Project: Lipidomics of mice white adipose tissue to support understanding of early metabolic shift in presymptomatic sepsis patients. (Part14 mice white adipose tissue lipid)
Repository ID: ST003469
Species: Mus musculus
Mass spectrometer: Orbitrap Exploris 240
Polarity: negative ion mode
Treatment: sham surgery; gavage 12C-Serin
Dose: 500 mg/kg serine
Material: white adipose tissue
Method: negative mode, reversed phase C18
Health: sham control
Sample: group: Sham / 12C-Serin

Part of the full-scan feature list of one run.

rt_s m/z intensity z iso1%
892 1372.148 5.6e5 - -
892 996.078 4.0e5 1 100
892 1203.175 2.7e5 1 113
893 1254.215 7.6e5 1 47
893 1455.320 6.8e5 1 131
893 995.078 3.4e5 - -
893 1492.284 3.4e5 - -
894 240.059 1.1e6 1 11
894 241.056 9.3e5 - -
894 951.233 9.1e5 1 82
894 1247.306 9.1e5 1 118
894 298.047 8.4e5 - -
894 1025.253 7.9e5 1 100
894 299.043 5.6e5 - -
894 1321.328 5.8e5 1 125
894 1487.288 5.4e5 1 145
896 1440.192 1.4e6 1 120
896 694.635 8.6e5 1 48
897 1374.247 3.2e5 1 136
898 1451.262 3.8e5 1 110
898 1303.243 5.0e5 1 71
898 1165.260 2.8e5 1 92
899 461.116 9.2e5 1 36
899 1225.226 5.2e5 1 72
899 1223.228 3.9e5 1 95
899 1241.277 2.9e5 1 95
900 1382.220 4.4e5 1 68
900 1372.199 3.4e5 - -
904 743.139 2.5e6 1 71
906 224.028 2.8e6 1 9
906 297.047 2.4e6 - -
906 225.025 2.1e6 - -
906 1277.301 8.5e5 1 123
906 1026.253 7.6e5 1 69
906 240.059 6.7e5 1 11
906 1025.253 6.2e5 - -
906 1321.329 5.8e5 1 111
906 298.047 5.6e5 - -
906 241.056 5.4e5 - -
906 967.194 4.2e5 1 60
906 299.043 3.4e5 1 19
906 1396.350 3.3e5 1 114
915 1447.965 7.4e5 1 91
915 1427.320 3.9e5 1 117
916 313.078 2.4e6 1 22
916 224.028 2.0e6 1 8
916 297.047 1.5e6 - -
916 225.025 1.5e6 - -
916 1025.162 7.1e5 1 99
916 240.059 4.8e5 - -
916 241.056 3.8e5 - -
916 1396.348 3.5e5 1 106
916 298.047 3.4e5 - -
926 224.028 1.2e6 1 9
926 297.047 9.8e5 - -
926 225.025 9.1e5 - -
926 240.059 3.6e5 - -
929 1469.272 2.7e5 - -
930 1470.273 3.9e5 1 117
936 224.027 7.5e5 1 7
936 297.047 7.0e5 - -
936 225.025 5.3e5 - -
945 223.028 3.1e6 - -
945 224.027 3.9e5 1 10
945 225.025 2.9e5 - -
953 223.028 2.8e6 - -
953 224.027 3.8e5 1 7
953 225.025 2.7e5 - -
957 205.840 2.7e5 - -
971 206.973 1.2e6 1 4
972 207.837 4.6e5 - -
972 205.840 4.1e5 - -
972 219.845 3.5e5 - -
972 221.025 3.1e5 1 6
986 206.973 1.2e6 1 4
986 249.978 7.3e5 1 6
986 207.837 4.5e5 - -
986 219.845 3.7e5 - -
986 221.025 3.3e5 1 8
987 205.840 4.2e5 - -
987 261.892 3.2e5 - -
1257 306.919 3.3e5 - -
1257 238.932 2.9e5 - -
1260 371.901 4.9e5 - -
1260 439.888 4.2e5 - -
1260 507.876 3.3e5 - -
1260 711.838 2.7e5 - -
1261 235.926 1.2e6 1 4
1261 430.928 3.8e5 1 24
1261 643.850 3.3e5 - -
1261 702.877 3.1e5 1 27
1261 860.847 2.8e5 - -
1262 248.960 1.8e6 1 4
1262 316.948 1.8e6 1 6
1262 452.922 1.2e6 1 8
1262 362.941 1.2e6 1 20
1262 520.910 1.2e6 1 12
1262 384.935 1.1e6 1 9
1262 588.897 1.1e6 1 16
1262 202.079 1.0e6 1 11
